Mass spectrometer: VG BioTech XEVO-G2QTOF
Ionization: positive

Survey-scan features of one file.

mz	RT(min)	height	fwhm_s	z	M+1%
707.243	4.40	5.7e2	1	1	58
636.250	4.41	1.2e3	3	-	-
836.288	4.41	1.0e3	3	1	44
469.147	4.41	5.0e2	1	-	-
317.066	4.41	1.2e3	3	-	-
251.137	4.41	9.4e2	1	-	-
133.103	4.41	4.7e2	1	-	-
1020.392	4.41	6.0e2	1	-	-
610.183	4.41	5.2e2	1	-	-
578.282	4.42	8.4e2	2	-	-
637.249	4.42	4.6e2	1	-	-
636.262	4.42	5.3e2	1	-	-
317.062	4.42	1.1e3	1	-	-
705.228	4.42	6.7e2	1	-	-
110.019	4.42	4.7e2	1	-	-
479.117	4.43	6.8e2	2	-	-
1078.395	4.43	5.3e2	3	-	-
393.191	4.43	4.6e2	1	-	-
416.263	4.43	1.3e3	3	1	21
151.112	4.43	8.1e2	3	-	-
163.148	4.43	7.5e2	1	-	-
620.252	4.43	5.9e2	1	-	-
662.232	4.44	8.7e2	2	-	-
579.198	4.44	5.0e2	1	-	-
779.275	4.44	4.6e2	2	-	-
499.196	4.44	1.0e3	3	-	-
652.207	4.44	6.4e2	1	-	-
592.297	4.44	4.9e2	1	-	-
744.735	4.44	4.5e2	2	-	-
930.914	4.45	4.7e2	3	-	-
620.260	4.46	4.9e2	1	-	-
583.230	4.46	7.0e2	1	1	43
1295.410	4.46	6.6e2	0	-	-
293.624	4.46	5.6e2	1	-	-
583.216	4.46	6.5e2	1	-	-
587.254	4.46	5.5e2	1	-	-
535.107	4.47	8.5e2	1	1	28
779.279	4.47	5.0e2	1	1	76
110.019	4.47	4.8e2	2	-	-
708.237	4.47	4.6e2	3	-	-
111.019	4.47	6.1e2	3	-	-
620.239	4.47	5.2e2	1	-	-
465.227	4.47	5.1e2	1	-	-
293.627	4.47	1.2e3	2	2	40
565.208	4.47	5.7e2	1	-	-
294.635	4.48	1.0e3	2	-	-
680.248	4.48	8.7e2	1	-	-
586.243	4.48	1.3e3	2	1	43
609.170	4.48	4.6e2	1	-	-
625.160	4.48	8.7e2	1	-	-
620.250	4.48	6.4e2	2	-	-
285.630	4.48	4.9e2	1	-	-
220.127	4.48	5.6e2	1	-	-
272.068	4.49	5.9e2	1	-	-
660.242	4.49	7.2e2	0	-	-
836.263	4.49	7.0e2	1	-	-
665.203	4.49	5.5e2	1	-	-
589.267	4.49	7.2e2	2	1	49
677.245	4.50	1.4e3	4	-	-
607.269	4.50	4.9e2	2	-	-
680.239	4.50	7.6e2	3	1	23
666.213	4.50	5.8e2	2	-	-
586.250	4.50	7.7e2	1	-	-
638.247	4.50	6.3e2	2	-	-
545.201	4.50	9.6e2	3	-	-
607.149	4.50	6.6e2	2	-	-
586.242	4.51	6.0e2	1	1	48
661.258	4.51	5.1e2	1	-	-
652.237	4.51	9.5e2	2	-	-
605.256	4.51	8.6e2	1	-	-
527.191	4.51	1.5e3	3	1	36
618.240	4.51	1.0e3	2	1	37
680.249	4.51	4.9e2	3	-	-
1048.452	4.51	4.8e2	1	-	-
450.114	4.52	1.0e3	1	1	23
964.495	4.52	5.2e2	1	-	-
620.252	4.52	7.3e2	2	-	-
173.132	4.52	1.2e3	3	-	-
665.224	4.52	6.0e2	1	-	-
741.398	4.52	4.6e2	1	-	-
134.104	4.52	1.3e3	3	-	-
1006.445	4.52	6.2e2	2	1	45
410.167	4.52	1.3e3	3	1	29
138.100	4.52	7.4e2	3	-	-
1034.400	4.52	5.1e2	2	-	-
1290.378	4.53	9.7e2	2	-	-
211.167	4.53	6.3e2	1	-	-
692.215	4.53	5.7e2	1	-	-
643.171	4.53	9.3e2	3	1	34
393.189	4.53	6.2e2	1	-	-
1048.429	4.53	5.5e2	1	-	-
673.218	4.53	1.2e3	3	-	-
1337.452	4.53	1.1e3	2	-	-
648.286	4.53	9.4e2	1	-	-
163.147	4.53	7.2e2	3	-	-
424.117	4.53	4.9e2	1	-	-
193.153	4.53	4.7e2	2	-	-
965.519	4.53	4.6e2	2	-	-
149.132	4.53	1.3e3	3	1	11
638.254	4.53	7.8e2	2	1	21
491.169	4.53	7.6e2	2	1	41
741.410	4.53	7.5e2	1	1	40
121.101	4.53	5.3e2	2	-	-
674.213	4.53	4.9e2	1	-	-
450.112	4.54	9.1e2	2	-	-
411.156	4.54	5.3e2	2	-	-
135.080	4.54	8.8e2	2	-	-
648.283	4.54	8.3e2	2	1	22
211.170	4.54	7.9e2	1	-	-
779.248	4.54	7.8e2	1	1	36
411.164	4.54	6.8e2	4	-	-
528.190	4.54	5.4e2	2	-	-
834.287	4.54	1.4e3	1	-	-
634.228	4.54	1.0e3	1	1	37
1021.401	4.54	8.9e2	1	-	-
638.264	4.54	4.9e2	1	-	-
1291.393	4.54	4.5e2	2	-	-
606.264	4.54	1.3e3	1	-	-
646.278	4.54	7.7e2	1	-	-
164.038	4.54	6.6e2	3	-	-
674.223	4.54	5.7e2	2	-	-
1021.421	4.54	1.4e3	3	-	-
527.193	4.54	1.4e3	3	1	27
193.159	4.54	5.1e2	1	-	-
646.266	4.54	7.6e2	3	-	-
652.224	4.54	7.5e2	3	-	-
1339.443	4.54	5.5e2	3	-	-
634.235	4.55	9.2e2	1	1	36
211.168	4.55	8.7e2	1	-	-
648.139	4.55	6.2e2	2	-	-
629.153	4.55	8.3e2	2	-	-
301.070	4.55	7.5e2	1	-	-
632.190	4.55	8.3e2	1	-	-
417.264	4.55	5.2e2	2	-	-
588.261	4.55	4.5e2	1	-	-
491.174	4.56	6.7e2	1	-	-
1021.438	4.56	5.1e2	1	-	-
643.164	4.56	4.6e2	1	-	-
660.249	4.56	6.5e2	1	-	-
646.280	4.56	6.3e2	1	-	-
1338.456	4.56	5.0e2	1	-	-
679.225	4.56	4.6e2	2	-	-
1295.434	4.56	4.5e2	1	-	-
648.152	4.56	4.9e2	1	-	-
130.968	4.56	4.5e2	1	-	-
652.236	4.56	7.1e2	2	-	-
648.273	4.56	5.7e2	1	-	-
606.261	4.57	9.6e2	2	-	-
606.270	4.57	1.2e3	1	-	-
779.258	4.57	7.6e2	1	-	-
677.256	4.57	7.1e2	1	-	-
625.152	4.57	6.2e2	2	-	-
251.139	4.58	5.8e2	2	-	-
660.225	4.58	5.1e2	2	-	-
660.240	4.58	6.9e2	1	-	-
535.100	4.58	8.9e2	1	1	34
535.109	4.58	1.5e3	3	-	-
625.165	4.58	7.0e2	3	-	-
653.232	4.58	5.5e2	2	-	-
835.279	4.58	1.5e3	3	-	-
836.279	4.59	6.3e2	3	-	-
636.256	4.59	6.6e2	1	-	-
679.244	4.59	8.6e2	2	-	-
110.020	4.59	5.8e2	3	-	-
664.197	4.59	5.2e2	1	1	28
563.190	4.60	6.1e2	1	-	-
159.064	4.60	5.3e2	3	-	-
158.961	4.60	1.2e3	11	-	-
630.212	4.60	7.3e2	1	-	-
608.295	4.61	5.3e2	2	-	-
602.240	4.61	6.1e2	2	-	-
836.295	4.61	5.2e2	1	-	-
660.243	4.61	5.3e2	1	-	-
563.197	4.62	8.1e2	3	-	-
625.158	4.62	7.2e2	1	-	-
707.236	4.62	6.4e2	2	-	-
608.287	4.62	5.2e2	2	1	32
664.194	4.62	4.7e2	1	-	-
611.138	4.62	4.6e2	1	-	-
622.231	4.62	5.2e2	3	-	-
837.288	4.63	4.8e2	2	-	-
835.289	4.63	4.5e2	1	-	-
111.020	4.63	5.6e2	5	-	-
606.264	4.63	4.9e2	1	-	-
836.289	4.63	1.1e3	2	-	-
589.270	4.63	5.1e2	2	-	-
629.149	4.64	7.4e2	3	-	-
185.153	4.64	4.6e2	2	-	-
119.085	4.64	9.8e2	2	-	-
620.255	4.64	8.1e2	3	-	-
465.180	4.64	6.0e2	2	-	-
423.107	4.64	6.9e2	1	1	34
834.284	4.64	5.3e2	1	-	-
588.262	4.65	1.1e3	3	1	42
593.177	4.65	5.3e2	1	-	-
652.247	4.65	4.9e2	2	-	-
465.187	4.65	6.1e2	1	-	-
510.179	4.65	5.4e2	1	-	-
495.204	4.65	5.0e2	1	-	-
635.229	4.65	9.9e2	1	1	39
